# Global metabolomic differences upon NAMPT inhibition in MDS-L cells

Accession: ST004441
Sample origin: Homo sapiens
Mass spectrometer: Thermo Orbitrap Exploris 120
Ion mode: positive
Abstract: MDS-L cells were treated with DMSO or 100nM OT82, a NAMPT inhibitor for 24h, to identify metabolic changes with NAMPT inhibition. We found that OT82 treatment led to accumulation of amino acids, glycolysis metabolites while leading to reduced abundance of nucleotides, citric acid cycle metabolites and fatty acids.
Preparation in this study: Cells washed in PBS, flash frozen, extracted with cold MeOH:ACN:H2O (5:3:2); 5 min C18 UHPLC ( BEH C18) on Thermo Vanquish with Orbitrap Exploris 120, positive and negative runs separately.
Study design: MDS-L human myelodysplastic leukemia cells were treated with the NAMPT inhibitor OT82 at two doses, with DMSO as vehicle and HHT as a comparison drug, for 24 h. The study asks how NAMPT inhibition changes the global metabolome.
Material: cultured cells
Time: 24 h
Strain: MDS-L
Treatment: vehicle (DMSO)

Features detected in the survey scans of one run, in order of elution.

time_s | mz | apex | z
166 | 619.440 | 1.6e5 | 1
166 | 374.303 | 6.8e4 | -
167 | 83.061 | 3.1e5 | -
167 | 89.507 | 1.9e5 | -
167 | 598.489 | 2.9e4 | 1
167 | 575.413 | 2.4e5 | 1
167 | 553.257 | 2.1e5 | 1
167 | 576.332 | 1.7e5 | 1
167 | 571.461 | 1.4e5 | -
167 | 174.128 | 1.3e5 | -
167 | 569.230 | 4.0e4 | -
167 | 584.314 | 3.6e4 | -
167 | 194.118 | 3.1e4 | -
167 | 531.387 | 3.6e5 | 1
167 | 145.986 | 1.7e5 | -
167 | 510.437 | 1.1e5 | 1
168 | 111.020 | 2.0e5 | -
168 | 466.410 | 1.7e5 | 1
168 | 121.966 | 1.5e5 | -
168 | 554.463 | 4.5e4 | 1
168 | 422.384 | 4.8e5 | 1
168 | 377.326 | 1.4e5 | 1
168 | 439.382 | 1.4e5 | -
168 | 425.287 | 8.1e4 | 1
168 | 448.364 | 3.5e4 | -
168 | 195.123 | 3.4e4 | -
169 | 350.327 | 2.5e5 | -
169 | 838.839 | 9.9e4 | -
169 | 151.096 | 6.8e4 | -
169 | 531.274 | 4.7e4 | 1
169 | 343.787 | 3.5e4 | -
169 | 489.367 | 3.4e4 | -
169 | 508.857 | 3.3e4 | -
169 | 311.256 | 2.6e5 | -
169 | 176.106 | 3.7e4 | -
169 | 161.082 | 3.5e4 | -
170 | 128.118 | 2.8e5 | -
170 | 140.082 | 2.5e5 | -
170 | 123.079 | 2.3e5 | -
170 | 126.103 | 1.8e5 | -
170 | 111.092 | 1.4e5 | -
170 | 163.098 | 1.3e5 | -
170 | 98.071 | 1.2e5 | -
170 | 110.071 | 1.1e5 | -
170 | 97.076 | 1.1e5 | -
170 | 96.068 | 9.8e4 | -
170 | 95.061 | 9.4e4 | -
170 | 112.087 | 9.0e4 | -
170 | 122.071 | 7.8e4 | -
170 | 179.093 | 6.9e4 | -
170 | 108.068 | 6.4e4 | -
170 | 101.035 | 5.7e4 | -
170 | 149.082 | 4.7e4 | -
170 | 148.087 | 4.6e4 | -
170 | 136.087 | 4.4e4 | -
170 | 82.053 | 4.3e4 | -
170 | 140.118 | 4.3e4 | -
170 | 70.065 | 4.0e4 | -
170 | 114.103 | 3.8e4 | -
170 | 101.108 | 3.7e4 | -
170 | 135.079 | 3.6e4 | -
170 | 125.107 | 3.6e4 | -
170 | 120.056 | 3.3e4 | -
170 | 121.064 | 3.1e4 | -
170 | 131.082 | 3.1e4 | -
170 | 96.056 | 3.0e4 | -
170 | 110.522 | 5.8e4 | -
170 | 333.300 | 6.2e4 | 1
170 | 351.330 | 5.1e4 | -
170 | 312.259 | 4.0e4 | -
170 | 486.844 | 3.1e4 | -
170 | 89.507 | 1.8e5 | -
171 | 582.208 | 1.4e5 | 1
171 | 554.176 | 1.1e5 | 1
171 | 575.106 | 6.6e4 | 1
171 | 371.101 | 4.3e4 | -
171 | 429.261 | 4.1e4 | -
171 | 450.379 | 3.4e4 | -
172 | 502.293 | 4.4e4 | 1
173 | 460.415 | 3.3e4 | 1
174 | 488.447 | 8.1e4 | 1
174 | 465.370 | 7.7e4 | 1
174 | 716.552 | 2.9e4 | 1
175 | 672.526 | 5.0e4 | 1
176 | 628.500 | 7.5e4 | -
176 | 633.455 | 4.4e4 | 1
177 | 99.055 | 3.6e5 | -
177 | 83.061 | 2.8e5 | -
177 | 163.098 | 1.4e5 | -
177 | 153.113 | 8.2e4 | -
177 | 179.093 | 6.5e4 | -
177 | 167.129 | 5.4e4 | -
177 | 155.129 | 5.3e4 | -
177 | 169.145 | 4.7e4 | -
177 | 151.098 | 4.7e4 | -
177 | 95.061 | 4.4e4 | -
177 | 176.106 | 4.3e4 | -
177 | 202.109 | 3.8e4 | -
177 | 138.103 | 3.5e4 | -
177 | 160.074 | 3.5e4 | -
177 | 376.319 | 3.3e4 | -
177 | 584.474 | 1.2e5 | 1
177 | 110.522 | 6.9e4 | -
177 | 87.092 | 2.1e5 | -
177 | 128.118 | 2.1e5 | -
177 | 111.092 | 8.8e4 | -
177 | 113.108 | 8.5e4 | -
177 | 112.087 | 8.3e4 | -
177 | 589.429 | 7.7e4 | 1
177 | 140.118 | 3.5e4 | -
177 | 114.103 | 2.8e4 | -
178 | 545.403 | 1.1e5 | 1
178 | 540.447 | 1.7e5 | 1
178 | 659.324 | 4.9e4 | 1
178 | 107.061 | 4.8e4 | -
178 | 682.400 | 5.1e4 | 1
178 | 501.377 | 1.8e5 | 1
178 | 496.421 | 1.7e5 | -
178 | 256.264 | 3.4e4 | -
179 | 99.055 | 3.9e5 | -
179 | 83.061 | 3.0e5 | -
179 | 113.107 | 7.9e4 | -
179 | 95.061 | 5.4e4 | -
179 | 457.350 | 3.5e5 | 1
179 | 452.395 | 1.3e5 | 1
179 | 497.424 | 5.3e4 | 1
180 | 413.324 | 3.5e5 | 1
180 | 408.368 | 1.8e5 | 1
180 | 436.400 | 1.2e5 | 1
180 | 480.426 | 4.3e4 | 1
180 | 391.342 | 3.2e4 | 1
180 | 524.452 | 2.9e4 | 1
181 | 369.298 | 4.0e5 | 1
181 | 392.374 | 1.9e5 | 1
181 | 364.342 | 8.9e4 | 1
181 | 325.271 | 1.0e5 | 1
181 | 99.055 | 2.8e5 | -
182 | 85.076 | 4.3e5 | -
182 | 83.061 | 2.6e5 | -
182 | 128.118 | 1.2e5 | -
182 | 87.092 | 1.1e5 | -
182 | 122.071 | 5.2e4 | -
183 | 110.522 | 4.6e4 | -
184 | 700.314 | 8.7e4 | 1
184 | 659.288 | 9.5e4 | 1
184 | 682.364 | 5.5e4 | 1
185 | 110.522 | 5.0e4 | -
186 | 85.076 | 3.3e5 | -
186 | 99.055 | 3.1e5 | -
186 | 128.118 | 1.3e5 | -
186 | 408.309 | 8.4e4 | 1
186 | 126.103 | 5.7e4 | -
186 | 163.098 | 5.4e4 | -
186 | 111.092 | 4.7e4 | -
186 | 376.319 | 4.5e4 | 1
186 | 112.087 | 4.0e4 | -
186 | 149.082 | 3.3e4 | -
186 | 668.227 | 3.9e4 | 1
187 | 642.192 | 5.1e4 | -
187 | 110.522 | 5.6e4 | -
187 | 755.540 | 4.9e4 | -
187 | 806.569 | 3.1e4 | -
187 | 804.552 | 4.4e4 | 1
187 | 830.568 | 3.6e4 | 1
188 | 640.195 | 1.8e5 | 1
189 | 128.118 | 1.9e5 | 1
189 | 163.098 | 8.9e4 | -
189 | 113.107 | 8.5e4 | -
189 | 153.113 | 6.0e4 | -
189 | 647.148 | 5.9e4 | 1
189 | 408.309 | 5.0e4 | 1
189 | 138.103 | 4.0e4 | -
189 | 169.145 | 3.4e4 | -
189 | 179.093 | 3.2e4 | -
189 | 114.103 | 3.1e4 | -
190 | 85.076 | 4.8e5 | 1
190 | 99.055 | 4.1e5 | -
190 | 113.071 | 3.9e5 | -
190 | 83.061 | 3.4e5 | -
190 | 87.092 | 2.7e5 | -
190 | 111.092 | 1.2e5 | -
190 | 126.103 | 1.2e5 | -
190 | 97.076 | 8.4e4 | -
190 | 110.071 | 7.2e4 | -
190 | 98.071 | 6.5e4 | -
190 | 122.071 | 5.4e4 | -
190 | 155.129 | 4.7e4 | -
190 | 167.129 | 4.3e4 | -
190 | 95.061 | 3.9e4 | -
190 | 101.108 | 3.4e4 | -
190 | 125.107 | 3.4e4 | -
190 | 661.125 | 3.0e4 | 1
191 | 645.151 | 1.8e5 | 1
195 | 99.055 | 4.5e5 | 1
195 | 123.079 | 1.5e5 | -
195 | 161.082 | 3.4e4 | -
195 | 176.106 | 3.5e4 | -
195 | 85.076 | 4.6e5 | -
195 | 87.092 | 2.8e5 | -
195 | 128.118 | 2.2e5 | -
